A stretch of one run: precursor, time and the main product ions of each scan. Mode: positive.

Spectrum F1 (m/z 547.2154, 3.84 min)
m=95.086 i=164; m=106.064 i=113; m=143.108 i=151; m=220.066 i=117; m=223.066 i=119; m=239.137 i=115; m=242.930 i=154; m=262.062 i=152; m=265.138 i=158; m=278.048 i=115; m=326.188 i=154; m=373.019 i=117; m=433.046 i=137; m=547.217 i=1000

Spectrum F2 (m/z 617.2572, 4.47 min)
m=133.054 i=82; m=140.066 i=75; m=189.129 i=89; m=197.118 i=118; m=203.102 i=71; m=237.097 i=73; m=267.126 i=89; m=336.008 i=71; m=339.094 i=76; m=351.054 i=78; m=413.114 i=79; m=424.959 i=75; m=615.244 i=87; m=617.256 i=1000

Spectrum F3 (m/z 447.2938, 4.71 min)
m=91.051 i=120; m=151.039 i=115; m=153.093 i=106; m=184.986 i=108; m=207.064 i=109; m=215.026 i=111; m=221.099 i=109; m=223.063 i=113; m=264.080 i=122; m=277.011 i=163; m=284.904 i=152; m=285.142 i=134; m=418.327 i=106; m=447.292 i=1000

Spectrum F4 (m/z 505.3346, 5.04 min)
m=169.089 i=139; m=193.056 i=139; m=253.832 i=139; m=261.107 i=185; m=267.158 i=149; m=272.097 i=132; m=273.229 i=126; m=275.109 i=128; m=275.828 i=128; m=319.189 i=126; m=433.882 i=126; m=443.194 i=128; m=503.303 i=130; m=505.335 i=1000

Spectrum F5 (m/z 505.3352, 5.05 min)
m=137.060 i=132; m=138.060 i=136; m=163.077 i=148; m=165.096 i=115; m=171.106 i=138; m=197.015 i=142; m=197.113 i=126; m=261.107 i=163; m=274.189 i=144; m=356.194 i=122; m=406.976 i=128; m=434.710 i=128; m=476.233 i=115; m=505.336 i=1000

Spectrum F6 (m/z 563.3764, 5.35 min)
m=128.075 i=84; m=149.013 i=76; m=152.081 i=77; m=237.073 i=80; m=282.170 i=77; m=293.126 i=85; m=293.167 i=79; m=309.167 i=77; m=334.342 i=85; m=363.207 i=92; m=398.098 i=99; m=463.915 i=90; m=473.201 i=85; m=563.375 i=1000

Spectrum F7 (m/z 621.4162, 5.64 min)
m=81.881 i=96; m=98.986 i=96; m=101.060 i=86; m=135.119 i=89; m=171.096 i=90; m=203.142 i=101; m=213.112 i=90; m=246.194 i=97; m=408.004 i=113; m=415.237 i=97; m=425.181 i=89; m=428.512 i=93; m=504.146 i=89; m=621.416 i=1000

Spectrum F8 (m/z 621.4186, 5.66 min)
m=125.096 i=111; m=171.097 i=116; m=173.132 i=128; m=188.919 i=141; m=227.125 i=258; m=249.122 i=111; m=262.043 i=122; m=287.140 i=120; m=415.234 i=195; m=416.207 i=115; m=536.752 i=128; m=540.170 i=116; m=619.389 i=193; m=621.418 i=1000

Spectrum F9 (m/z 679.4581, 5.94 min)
m=167.102 i=140; m=184.075 i=296; m=193.927 i=127; m=211.138 i=125; m=271.065 i=125; m=303.972 i=144; m=317.133 i=119; m=337.968 i=121; m=340.215 i=121; m=361.715 i=137; m=369.687 i=154; m=391.254 i=123; m=452.258 i=129; m=679.458 i=1000

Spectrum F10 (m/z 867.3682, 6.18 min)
m=81.066 i=57; m=277.173 i=54; m=349.823 i=78; m=349.875 i=70; m=437.193 i=84; m=453.168 i=1000; m=453.244 i=88; m=454.170 i=298; m=455.169 i=115; m=455.290 i=54; m=507.320 i=58; m=561.067 i=54; m=590.997 i=57; m=867.377 i=56

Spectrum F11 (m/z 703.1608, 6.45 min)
m=130.004 i=73; m=149.059 i=92; m=213.124 i=67; m=275.129 i=72; m=293.849 i=67; m=371.080 i=98; m=389.044 i=593; m=390.052 i=104; m=391.042 i=188; m=407.058 i=1000; m=408.064 i=172; m=409.057 i=455; m=410.058 i=78; m=411.039 i=70

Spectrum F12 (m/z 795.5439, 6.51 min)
m=97.060 i=159; m=121.096 i=147; m=125.094 i=136; m=167.110 i=129; m=175.134 i=127; m=193.120 i=131; m=250.147 i=147; m=307.048 i=138; m=337.103 i=290; m=338.107 i=210; m=383.108 i=127; m=434.073 i=127; m=793.372 i=124; m=795.541 i=1000

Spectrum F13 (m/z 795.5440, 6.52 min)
m=81.081 i=98; m=151.110 i=82; m=209.127 i=89; m=278.896 i=81; m=301.156 i=101; m=315.130 i=82; m=329.158 i=94; m=331.187 i=94; m=421.228 i=85; m=515.227 i=86; m=583.306 i=91; m=683.215 i=86; m=793.433 i=142; m=795.542 i=1000

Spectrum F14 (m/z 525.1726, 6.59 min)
m=109.103 i=123; m=123.043 i=130; m=149.061 i=137; m=157.081 i=144; m=170.856 i=123; m=213.115 i=132; m=216.854 i=183; m=268.994 i=123; m=312.182 i=139; m=337.109 i=148; m=352.000 i=155; m=374.233 i=132; m=523.304 i=146; m=525.170 i=1000

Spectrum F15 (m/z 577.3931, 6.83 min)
m=192.885 i=146; m=205.119 i=132; m=210.128 i=129; m=255.145 i=156; m=264.010 i=148; m=265.115 i=158; m=268.183 i=129; m=279.129 i=139; m=280.110 i=136; m=407.205 i=132; m=479.958 i=141; m=485.045 i=141; m=574.329 i=144; m=577.390 i=1000

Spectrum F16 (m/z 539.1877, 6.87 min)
m=126.112 i=147; m=137.004 i=99; m=145.053 i=99; m=172.957 i=103; m=231.155 i=120; m=248.991 i=111; m=268.971 i=115; m=317.140 i=110; m=347.106 i=162; m=366.195 i=99; m=371.156 i=115; m=477.753 i=98; m=537.228 i=108; m=539.189 i=1000

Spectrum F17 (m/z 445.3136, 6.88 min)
m=163.112 i=76; m=201.130 i=77; m=214.930 i=92; m=223.138 i=86; m=227.096 i=99; m=233.087 i=147; m=261.137 i=85; m=324.822 i=80; m=330.215 i=82; m=341.243 i=88; m=359.229 i=79; m=361.130 i=105; m=369.225 i=86; m=445.312 i=1000

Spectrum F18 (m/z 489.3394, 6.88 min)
m=127.076 i=152; m=155.109 i=137; m=205.084 i=149; m=209.121 i=162; m=260.026 i=139; m=325.227 i=165; m=365.137 i=157; m=369.156 i=137; m=369.248 i=152; m=371.164 i=210; m=419.178 i=240; m=420.196 i=137; m=421.179 i=175; m=489.340 i=1000

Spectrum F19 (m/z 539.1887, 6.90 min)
m=77.042 i=149; m=109.064 i=151; m=124.078 i=149; m=149.057 i=117; m=171.096 i=127; m=177.001 i=133; m=228.127 i=121; m=248.095 i=119; m=267.152 i=115; m=347.107 i=151; m=425.153 i=123; m=481.361 i=149; m=498.485 i=133; m=539.183 i=1000

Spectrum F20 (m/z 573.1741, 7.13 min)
m=133.083 i=53; m=137.055 i=56; m=144.976 i=65; m=176.064 i=51; m=179.089 i=51; m=200.992 i=58; m=225.998 i=53; m=229.149 i=56; m=242.282 i=53; m=253.199 i=52; m=316.217 i=55; m=337.114 i=64; m=368.324 i=67; m=573.174 i=1000

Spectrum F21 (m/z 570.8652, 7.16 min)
m=121.065 i=947; m=131.071 i=724; m=155.094 i=670; m=188.098 i=776; m=221.141 i=819; m=237.150 i=787; m=242.302 i=787; m=292.235 i=691; m=495.244 i=840; m=495.284 i=755; m=503.446 i=702; m=526.090 i=787; m=568.313 i=1000; m=569.320 i=989

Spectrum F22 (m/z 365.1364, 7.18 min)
m=105.033 i=162; m=161.135 i=60; m=167.035 i=72; m=183.088 i=71; m=214.988 i=84; m=215.032 i=72; m=243.099 i=135; m=252.943 i=81; m=263.887 i=50; m=309.165 i=75; m=334.094 i=68; m=350.980 i=105; m=365.133 i=1000

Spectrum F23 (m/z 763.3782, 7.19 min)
m=95.080 i=116; m=185.074 i=226; m=235.011 i=134; m=286.988 i=118; m=317.257 i=123; m=321.137 i=125; m=359.198 i=138; m=365.140 i=430; m=366.140 i=138; m=421.233 i=1000; m=422.231 i=318; m=423.240 i=265; m=435.087 i=173; m=579.322 i=123

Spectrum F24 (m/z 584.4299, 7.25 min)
m=118.042 i=167; m=133.091 i=177; m=149.054 i=143; m=149.088 i=150; m=151.108 i=150; m=199.057 i=141; m=242.283 i=1000; m=243.285 i=217; m=249.933 i=146; m=265.158 i=155; m=317.069 i=146; m=335.291 i=162; m=365.136 i=141; m=435.225 i=138

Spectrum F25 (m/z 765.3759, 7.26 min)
m=184.074 i=314; m=256.134 i=133; m=288.928 i=139; m=350.195 i=120; m=365.137 i=1000; m=419.180 i=122; m=419.277 i=150; m=420.106 i=157; m=421.233 i=253; m=439.228 i=131; m=462.158 i=181; m=487.210 i=135; m=645.113 i=118; m=747.394 i=129

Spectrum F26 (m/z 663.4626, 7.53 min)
m=111.083 i=114; m=117.972 i=154; m=177.112 i=105; m=225.119 i=109; m=235.130 i=107; m=293.170 i=180; m=307.211 i=107; m=346.240 i=120; m=379.207 i=109; m=481.278 i=112; m=645.410 i=110; m=661.395 i=120; m=661.446 i=152; m=663.461 i=1000

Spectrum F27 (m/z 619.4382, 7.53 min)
m=97.107 i=119; m=105.072 i=156; m=189.162 i=117; m=237.214 i=121; m=265.109 i=134; m=271.101 i=147; m=274.828 i=115; m=336.920 i=121; m=421.251 i=123; m=433.286 i=115; m=574.375 i=121; m=603.936 i=117; m=616.181 i=115; m=619.436 i=1000

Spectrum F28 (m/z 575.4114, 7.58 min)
m=95.051 i=116; m=202.157 i=126; m=235.954 i=95; m=236.128 i=118; m=281.026 i=115; m=287.154 i=134; m=291.074 i=94; m=309.183 i=145; m=346.251 i=101; m=384.240 i=107; m=488.039 i=94; m=493.072 i=109; m=532.309 i=116; m=575.413 i=1000

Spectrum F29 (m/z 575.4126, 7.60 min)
m=109.112 i=126; m=125.090 i=88; m=131.003 i=98; m=135.003 i=93; m=136.918 i=100; m=146.019 i=101; m=164.927 i=105; m=235.137 i=93; m=281.106 i=133; m=286.033 i=103; m=326.102 i=113; m=356.266 i=121; m=419.344 i=90; m=575.412 i=1000

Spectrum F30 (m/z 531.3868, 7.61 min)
m=109.062 i=144; m=115.025 i=134; m=127.123 i=105; m=135.119 i=121; m=150.136 i=140; m=218.121 i=103; m=224.014 i=128; m=227.131 i=111; m=233.223 i=102; m=264.129 i=103; m=329.200 i=117; m=502.024 i=134; m=529.387 i=123; m=531.385 i=1000

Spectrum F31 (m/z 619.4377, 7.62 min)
m=152.992 i=77; m=188.081 i=87; m=223.022 i=74; m=273.006 i=74; m=303.214 i=74; m=319.222 i=67; m=335.106 i=90; m=393.965 i=79; m=435.308 i=76; m=451.257 i=79; m=479.196 i=91; m=491.268 i=68; m=582.989 i=77; m=619.440 i=1000

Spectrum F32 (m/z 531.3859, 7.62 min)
m=80.950 i=81; m=125.061 i=86; m=143.025 i=110; m=234.077 i=84; m=327.198 i=78; m=339.219 i=83; m=374.211 i=91; m=385.196 i=127; m=413.277 i=83; m=453.155 i=97; m=480.660 i=78; m=487.825 i=92; m=529.350 i=80; m=531.388 i=1000

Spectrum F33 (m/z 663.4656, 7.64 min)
m=97.062 i=46; m=103.056 i=66; m=137.130 i=50; m=175.097 i=58; m=184.070 i=53; m=219.082 i=61; m=247.141 i=61; m=268.173 i=46; m=363.245 i=61; m=406.231 i=55; m=417.815 i=48; m=543.470 i=47; m=661.356 i=52; m=663.466 i=1000

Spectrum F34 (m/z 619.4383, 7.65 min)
m=92.065 i=52; m=123.006 i=59; m=241.168 i=58; m=265.164 i=48; m=316.199 i=49; m=363.218 i=58; m=417.173 i=49; m=439.757 i=56; m=475.986 i=52; m=478.987 i=46; m=498.814 i=47; m=589.283 i=45; m=617.391 i=50; m=619.439 i=1000

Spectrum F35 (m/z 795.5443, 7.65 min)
m=89.057 i=78; m=133.091 i=92; m=137.127 i=70; m=180.114 i=70; m=234.884 i=91; m=338.103 i=79; m=361.187 i=92; m=409.253 i=97; m=463.252 i=85; m=467.141 i=79; m=598.142 i=84; m=665.298 i=79; m=734.424 i=76; m=795.547 i=1000

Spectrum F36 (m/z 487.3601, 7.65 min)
m=73.028 i=111; m=95.086 i=79; m=109.106 i=102; m=123.117 i=82; m=158.059 i=109; m=180.999 i=85; m=187.003 i=82; m=223.132 i=85; m=239.141 i=104; m=356.213 i=74; m=365.134 i=79; m=413.216 i=89; m=469.323 i=77; m=487.359 i=1000

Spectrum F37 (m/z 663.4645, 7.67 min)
m=97.099 i=56; m=128.118 i=48; m=162.139 i=46; m=167.109 i=45; m=169.099 i=48; m=190.126 i=45; m=191.139 i=44; m=223.126 i=55; m=234.138 i=53; m=265.216 i=47; m=314.896 i=45; m=489.376 i=48; m=661.707 i=64; m=663.466 i=1000

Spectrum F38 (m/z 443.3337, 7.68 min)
m=81.068 i=90; m=95.084 i=96; m=133.109 i=105; m=134.996 i=95; m=141.071 i=99; m=163.105 i=86; m=200.141 i=90; m=248.082 i=74; m=267.211 i=74; m=337.205 i=83; m=385.174 i=133; m=410.312 i=76; m=439.386 i=80; m=443.333 i=1000

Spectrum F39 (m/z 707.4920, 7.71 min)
m=125.101 i=31; m=133.088 i=31; m=229.258 i=40; m=283.112 i=39; m=301.186 i=32; m=345.244 i=34; m=361.138 i=33; m=371.176 i=31; m=375.146 i=35; m=417.230 i=33; m=423.241 i=34; m=448.121 i=33; m=531.333 i=34; m=707.493 i=1000

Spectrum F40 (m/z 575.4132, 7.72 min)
m=107.969 i=40; m=253.120 i=34; m=258.139 i=40; m=259.139 i=29; m=277.157 i=39; m=365.852 i=40; m=371.279 i=35; m=385.180 i=30; m=389.076 i=30; m=421.243 i=34; m=433.179 i=39; m=515.845 i=38; m=573.358 i=40; m=575.413 i=1000

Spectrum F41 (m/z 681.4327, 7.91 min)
m=183.150 i=71; m=212.072 i=75; m=219.068 i=82; m=229.143 i=79; m=278.880 i=75; m=349.213 i=70; m=352.206 i=72; m=445.226 i=106; m=510.257 i=83; m=533.341 i=71; m=567.054 i=71; m=589.911 i=83; m=679.415 i=124; m=681.436 i=1000

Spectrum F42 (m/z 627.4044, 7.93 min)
m=147.947 i=90; m=183.176 i=105; m=223.173 i=86; m=233.114 i=90; m=233.152 i=83; m=256.821 i=87; m=277.216 i=84; m=304.097 i=80; m=323.186 i=87; m=325.198 i=1000; m=326.199 i=233; m=327.208 i=111; m=466.406 i=87; m=537.232 i=90

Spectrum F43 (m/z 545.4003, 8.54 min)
m=118.083 i=131; m=135.080 i=122; m=138.907 i=170; m=138.996 i=133; m=146.092 i=112; m=161.126 i=115; m=233.163 i=112; m=243.135 i=138; m=251.898 i=99; m=258.970 i=117; m=272.169 i=99; m=324.070 i=140; m=464.854 i=128; m=545.404 i=1000

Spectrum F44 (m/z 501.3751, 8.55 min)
m=123.042 i=68; m=197.065 i=74; m=209.927 i=95; m=213.005 i=77; m=215.175 i=88; m=249.245 i=68; m=266.139 i=75; m=267.230 i=66; m=443.349 i=68; m=457.333 i=68; m=482.300 i=98; m=483.304 i=78; m=499.391 i=73; m=501.372 i=1000

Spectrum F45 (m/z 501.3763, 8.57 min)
m=133.065 i=90; m=261.146 i=109; m=315.005 i=100; m=324.320 i=92; m=361.001 i=88; m=373.181 i=88; m=376.741 i=85; m=384.186 i=86; m=387.247 i=93; m=427.492 i=95; m=458.294 i=102; m=473.564 i=93; m=499.360 i=97; m=501.374 i=1000

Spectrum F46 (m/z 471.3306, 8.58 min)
m=109.095 i=130; m=145.106 i=130; m=147.117 i=146; m=196.862 i=116; m=222.974 i=134; m=293.940 i=107; m=294.981 i=125; m=315.164 i=123; m=391.270 i=123; m=418.124 i=113; m=425.316 i=148; m=451.358 i=116; m=469.306 i=215; m=471.328 i=1000

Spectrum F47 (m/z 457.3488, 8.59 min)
m=110.061 i=145; m=119.087 i=139; m=133.980 i=117; m=154.148 i=128; m=176.066 i=126; m=208.983 i=132; m=262.945 i=93; m=317.250 i=123; m=319.271 i=86; m=327.234 i=112; m=400.478 i=93; m=412.933 i=86; m=421.346 i=183; m=457.351 i=1000

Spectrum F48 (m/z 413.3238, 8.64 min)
m=93.069 i=122; m=95.084 i=107; m=98.921 i=120; m=105.080 i=168; m=123.114 i=135; m=129.090 i=151; m=171.999 i=124; m=213.159 i=111; m=249.007 i=127; m=250.757 i=105; m=251.150 i=120; m=345.121 i=135; m=411.228 i=107; m=413.323 i=1000

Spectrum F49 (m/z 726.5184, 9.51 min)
m=101.108 i=60; m=175.136 i=95; m=178.156 i=61; m=184.886 i=51; m=186.122 i=60; m=193.073 i=52; m=215.146 i=81; m=233.176 i=71; m=291.216 i=76; m=331.139 i=60; m=442.265 i=53; m=685.435 i=1000; m=686.439 i=421; m=687.433 i=55

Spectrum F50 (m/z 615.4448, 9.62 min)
m=135.001 i=104; m=173.119 i=86; m=184.890 i=113; m=210.111 i=122; m=215.055 i=106; m=247.116 i=109; m=266.895 i=99; m=277.216 i=106; m=375.181 i=88; m=406.083 i=115; m=506.792 i=92; m=611.395 i=93; m=612.496 i=95; m=615.444 i=1000

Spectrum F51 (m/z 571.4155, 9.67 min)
m=128.981 i=149; m=133.079 i=165; m=178.895 i=122; m=184.894 i=124; m=243.123 i=156; m=249.142 i=115; m=283.266 i=156; m=286.810 i=120; m=303.329 i=131; m=315.238 i=124; m=342.772 i=140; m=441.693 i=122; m=495.396 i=126; m=571.417 i=1000

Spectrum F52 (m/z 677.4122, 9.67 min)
m=417.287 i=119; m=439.208 i=113; m=467.304 i=131; m=495.265 i=539; m=495.320 i=157; m=496.265 i=169; m=542.951 i=115; m=551.324 i=805; m=552.332 i=223; m=607.393 i=1000; m=608.392 i=167; m=649.893 i=111; m=663.447 i=696; m=677.410 i=142

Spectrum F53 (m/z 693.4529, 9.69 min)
m=157.126 i=71; m=242.854 i=72; m=284.810 i=82; m=338.033 i=75; m=396.921 i=86; m=433.327 i=81; m=437.213 i=94; m=495.247 i=115; m=505.352 i=94; m=506.356 i=122; m=551.330 i=80; m=607.385 i=78; m=691.450 i=204; m=693.453 i=1000

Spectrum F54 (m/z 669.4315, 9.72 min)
m=117.088 i=159; m=200.123 i=120; m=204.131 i=130; m=215.143 i=111; m=229.141 i=120; m=245.151 i=103; m=261.170 i=190; m=398.226 i=107; m=483.370 i=268; m=609.393 i=130; m=610.397 i=125; m=666.476 i=145; m=667.458 i=142; m=669.428 i=1000

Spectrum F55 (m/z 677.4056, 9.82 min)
m=227.806 i=62; m=246.041 i=62; m=439.207 i=95; m=495.265 i=523; m=498.734 i=63; m=551.328 i=1000; m=552.328 i=238; m=607.388 i=856; m=607.465 i=133; m=608.391 i=337; m=663.450 i=468; m=664.456 i=247; m=664.554 i=66; m=677.409 i=88

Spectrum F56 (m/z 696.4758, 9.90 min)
m=87.042 i=532; m=117.096 i=240; m=175.137 i=262; m=177.126 i=293; m=200.120 i=1000; m=200.149 i=274; m=203.124 i=323; m=229.140 i=289; m=258.166 i=369; m=287.189 i=281; m=316.213 i=259; m=484.887 i=236; m=663.441 i=380; m=693.445 i=270

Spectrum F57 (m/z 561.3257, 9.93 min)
m=107.084 i=167; m=184.894 i=200; m=200.952 i=167; m=204.072 i=179; m=217.086 i=146; m=227.021 i=170; m=244.837 i=161; m=310.313 i=209; m=393.286 i=158; m=515.315 i=155; m=516.333 i=164; m=536.348 i=182; m=559.385 i=764; m=561.323 i=1000

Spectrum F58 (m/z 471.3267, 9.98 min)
m=78.994 i=94; m=95.084 i=117; m=169.027 i=130; m=181.092 i=150; m=211.204 i=81; m=221.194 i=117; m=284.807 i=123; m=331.197 i=87; m=342.117 i=121; m=427.253 i=101; m=427.302 i=78; m=452.795 i=121; m=469.455 i=132; m=471.328 i=1000

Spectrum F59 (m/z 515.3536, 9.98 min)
m=146.912 i=147; m=169.045 i=161; m=173.038 i=158; m=185.010 i=169; m=261.148 i=331; m=363.782 i=167; m=373.772 i=172; m=408.786 i=147; m=416.811 i=142; m=479.304 i=158; m=512.500 i=283; m=513.364 i=175; m=513.426 i=156; m=515.351 i=1000

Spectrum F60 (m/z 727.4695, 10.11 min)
m=87.042 i=54; m=99.078 i=36; m=203.128 i=62; m=229.139 i=37; m=685.435 i=1000; m=686.438 i=593; m=687.443 i=154; m=688.442 i=32; m=727.468 i=134

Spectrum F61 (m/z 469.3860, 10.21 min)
m=85.101 i=110; m=112.869 i=75; m=135.119 i=113; m=162.909 i=168; m=184.881 i=93; m=216.919 i=76; m=251.040 i=105; m=254.257 i=108; m=270.254 i=128; m=275.109 i=85; m=282.815 i=100; m=331.194 i=75; m=387.830 i=105; m=469.388 i=1000

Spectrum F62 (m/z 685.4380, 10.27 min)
m=87.045 i=150; m=133.079 i=133; m=190.916 i=127; m=208.082 i=125; m=216.919 i=131; m=233.081 i=135; m=291.237 i=127; m=342.217 i=144; m=361.365 i=131; m=377.236 i=127; m=410.892 i=144; m=489.367 i=137; m=605.913 i=125; m=685.433 i=1000

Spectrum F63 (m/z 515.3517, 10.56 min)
m=107.968 i=177; m=126.980 i=151; m=140.962 i=143; m=146.950 i=186; m=169.818 i=160; m=172.033 i=226; m=184.886 i=143; m=185.890 i=129; m=347.032 i=131; m=474.979 i=143; m=478.195 i=143; m=513.260 i=134; m=513.405 i=249; m=515.355 i=1000

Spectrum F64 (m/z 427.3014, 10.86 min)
m=95.086 i=130; m=134.021 i=95; m=158.962 i=102; m=178.090 i=111; m=186.118 i=108; m=205.064 i=113; m=219.061 i=109; m=244.824 i=106; m=295.161 i=124; m=329.250 i=97; m=371.171 i=124; m=425.222 i=109; m=425.358 i=179; m=427.301 i=1000

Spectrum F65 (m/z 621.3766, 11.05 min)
m=138.904 i=181; m=140.066 i=153; m=198.088 i=155; m=264.986 i=198; m=294.111 i=160; m=313.180 i=613; m=314.183 i=410; m=314.240 i=212; m=359.006 i=143; m=553.389 i=640; m=554.395 i=315; m=573.359 i=191; m=619.366 i=1000; m=619.445 i=136

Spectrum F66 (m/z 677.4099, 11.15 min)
m=190.798 i=191; m=204.990 i=176; m=207.895 i=179; m=216.922 i=317; m=245.135 i=205; m=311.038 i=202; m=419.083 i=173; m=443.014 i=176; m=476.749 i=191; m=495.148 i=182; m=582.139 i=191; m=619.369 i=331; m=675.441 i=170; m=677.412 i=1000

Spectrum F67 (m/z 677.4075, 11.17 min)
m=134.021 i=134; m=198.861 i=110; m=216.942 i=121; m=218.917 i=112; m=272.950 i=117; m=286.151 i=123; m=335.178 i=119; m=409.869 i=130; m=429.282 i=112; m=472.302 i=112; m=503.187 i=134; m=669.328 i=123; m=675.445 i=117; m=677.404 i=1000

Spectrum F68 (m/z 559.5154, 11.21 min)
m=90.974 i=138; m=135.006 i=126; m=162.058 i=143; m=167.089 i=114; m=200.994 i=122; m=216.925 i=120; m=236.877 i=112; m=262.960 i=122; m=342.781 i=189; m=478.177 i=114; m=513.355 i=114; m=515.314 i=163; m=557.441 i=183; m=559.513 i=1000

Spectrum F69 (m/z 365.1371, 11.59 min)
m=80.945 i=803; m=90.976 i=651; m=90.996 i=849; m=177.068 i=348; m=184.891 i=970; m=210.131 i=651; m=226.946 i=561; m=257.226 i=1000; m=307.118 i=576; m=324.332 i=606; m=325.338 i=576; m=340.238 i=621; m=348.096 i=424; m=363.169 i=758

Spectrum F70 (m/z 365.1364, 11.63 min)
m=80.946 i=560; m=81.068 i=667; m=109.104 i=787; m=131.056 i=667; m=170.068 i=667; m=183.185 i=933; m=202.904 i=573; m=241.134 i=813; m=267.169 i=453; m=296.140 i=480; m=329.767 i=693; m=332.267 i=1000; m=349.333 i=507; m=358.913 i=507

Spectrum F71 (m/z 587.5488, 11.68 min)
m=87.041 i=127; m=90.976 i=131; m=95.084 i=127; m=142.923 i=133; m=158.965 i=225; m=213.017 i=207; m=216.920 i=151; m=228.957 i=120; m=365.214 i=144; m=395.450 i=120; m=474.275 i=120; m=515.995 i=122; m=585.430 i=124; m=587.551 i=1000

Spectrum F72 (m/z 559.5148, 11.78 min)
m=138.906 i=130; m=183.063 i=110; m=198.914 i=110; m=218.926 i=110; m=225.877 i=112; m=245.222 i=152; m=249.103 i=142; m=256.967 i=105; m=284.804 i=128; m=354.994 i=105; m=492.016 i=107; m=515.303 i=108; m=557.568 i=105; m=559.513 i=1000

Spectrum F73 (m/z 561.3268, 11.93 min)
m=90.979 i=187; m=158.965 i=273; m=163.000 i=208; m=186.909 i=176; m=189.046 i=181; m=238.908 i=159; m=278.928 i=189; m=365.002 i=159; m=390.914 i=165; m=508.886 i=205; m=515.327 i=370; m=559.382 i=670; m=559.520 i=908; m=561.323 i=1000

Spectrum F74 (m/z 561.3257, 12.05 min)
m=90.976 i=137; m=158.998 i=151; m=195.092 i=121; m=232.987 i=133; m=241.168 i=121; m=242.850 i=188; m=281.299 i=145; m=354.116 i=121; m=448.761 i=137; m=515.323 i=234; m=521.790 i=131; m=559.385 i=607; m=559.513 i=1000; m=561.321 i=595

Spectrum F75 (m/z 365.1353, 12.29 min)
m=90.975 i=1000; m=112.972 i=667; m=148.938 i=613; m=183.187 i=600; m=305.152 i=707; m=319.151 i=467; m=363.203 i=547; m=365.130 i=653

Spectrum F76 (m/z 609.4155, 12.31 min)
m=90.026 i=132; m=163.051 i=121; m=175.031 i=127; m=207.065 i=138; m=210.116 i=143; m=233.029 i=160; m=237.000 i=114; m=247.969 i=117; m=282.273 i=138; m=286.985 i=138; m=333.212 i=121; m=369.203 i=179; m=378.035 i=147; m=609.413 i=1000

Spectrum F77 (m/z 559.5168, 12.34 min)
m=48.029 i=125; m=82.965 i=123; m=120.986 i=127; m=184.888 i=116; m=186.879 i=127; m=218.923 i=144; m=233.910 i=135; m=237.135 i=148; m=330.840 i=112; m=415.288 i=116; m=457.268 i=129; m=515.318 i=135; m=557.455 i=198; m=559.518 i=1000

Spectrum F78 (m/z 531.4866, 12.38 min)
m=80.946 i=95; m=90.978 i=139; m=115.078 i=115; m=123.117 i=103; m=158.960 i=364; m=162.048 i=114; m=181.087 i=96; m=226.954 i=95; m=321.051 i=112; m=334.808 i=96; m=340.172 i=103; m=353.178 i=98; m=487.286 i=90; m=531.485 i=1000

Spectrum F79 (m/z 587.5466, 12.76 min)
m=90.970 i=196; m=98.917 i=208; m=158.962 i=183; m=216.917 i=199; m=233.909 i=224; m=246.934 i=183; m=253.319 i=218; m=254.916 i=176; m=255.211 i=176; m=331.136 i=231; m=351.020 i=173; m=376.891 i=173; m=545.849 i=212; m=587.548 i=1000

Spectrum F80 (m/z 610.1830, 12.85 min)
m=200.950 i=94; m=221.085 i=109; m=239.094 i=302; m=240.093 i=93; m=281.051 i=100; m=285.010 i=250; m=299.060 i=165; m=300.065 i=153; m=355.070 i=1000; m=356.071 i=478; m=357.070 i=193; m=402.989 i=110; m=415.033 i=96; m=420.002 i=92

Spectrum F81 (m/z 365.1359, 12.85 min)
m=90.981 i=852; m=162.997 i=889; m=166.173 i=722; m=184.889 i=796; m=185.073 i=759; m=226.952 i=796; m=239.156 i=704; m=283.112 i=722; m=297.105 i=926; m=305.256 i=1000; m=310.145 i=778; m=343.781 i=907; m=348.152 i=889; m=363.260 i=759

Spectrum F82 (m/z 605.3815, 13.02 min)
m=90.975 i=134; m=201.115 i=136; m=203.122 i=145; m=299.054 i=136; m=309.323 i=114; m=323.183 i=156; m=329.117 i=148; m=457.366 i=119; m=537.394 i=969; m=538.398 i=352; m=539.403 i=364; m=602.471 i=131; m=603.311 i=153; m=603.407 i=1000

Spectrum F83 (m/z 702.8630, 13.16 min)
m=91.981 i=82; m=133.084 i=79; m=158.965 i=112; m=159.967 i=94; m=184.101 i=94; m=195.136 i=86; m=226.950 i=1000; m=227.956 i=85; m=268.962 i=79; m=294.941 i=114; m=298.022 i=95; m=362.927 i=250; m=430.883 i=147; m=430.911 i=88

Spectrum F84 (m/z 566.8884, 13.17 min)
m=90.976 i=365; m=148.032 i=155; m=157.125 i=123; m=158.962 i=733; m=174.942 i=140; m=226.951 i=1000; m=227.955 i=228; m=270.954 i=155; m=295.920 i=151; m=302.851 i=140; m=310.305 i=157; m=313.300 i=114; m=336.931 i=142; m=372.152 i=127

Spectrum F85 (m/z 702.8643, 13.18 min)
m=44.966 i=123; m=90.977 i=104; m=135.003 i=119; m=158.962 i=116; m=210.079 i=117; m=216.924 i=104; m=226.951 i=1000; m=362.843 i=142; m=362.924 i=401; m=430.910 i=354; m=431.889 i=114; m=434.972 i=107; m=558.941 i=114; m=565.781 i=119

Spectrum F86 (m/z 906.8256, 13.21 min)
m=97.064 i=130; m=159.969 i=132; m=217.930 i=128; m=218.920 i=212; m=226.950 i=925; m=294.934 i=218; m=362.924 i=1000; m=430.914 i=799; m=431.920 i=158; m=498.897 i=703; m=498.973 i=143; m=562.839 i=130; m=566.893 i=145; m=770.839 i=135

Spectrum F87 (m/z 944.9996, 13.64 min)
m=83.083 i=590; m=219.012 i=642; m=278.906 i=548; m=282.905 i=548; m=284.925 i=653; m=305.931 i=684; m=348.953 i=558; m=517.802 i=684; m=764.792 i=884; m=855.040 i=558; m=872.743 i=611; m=873.301 i=937; m=881.852 i=832; m=944.992 i=1000

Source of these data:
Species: Mus musculus
MS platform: maXis
Sex: female
Extract: ethanol-water (9:1)
Genotype: germ free
Health: healthy
Method: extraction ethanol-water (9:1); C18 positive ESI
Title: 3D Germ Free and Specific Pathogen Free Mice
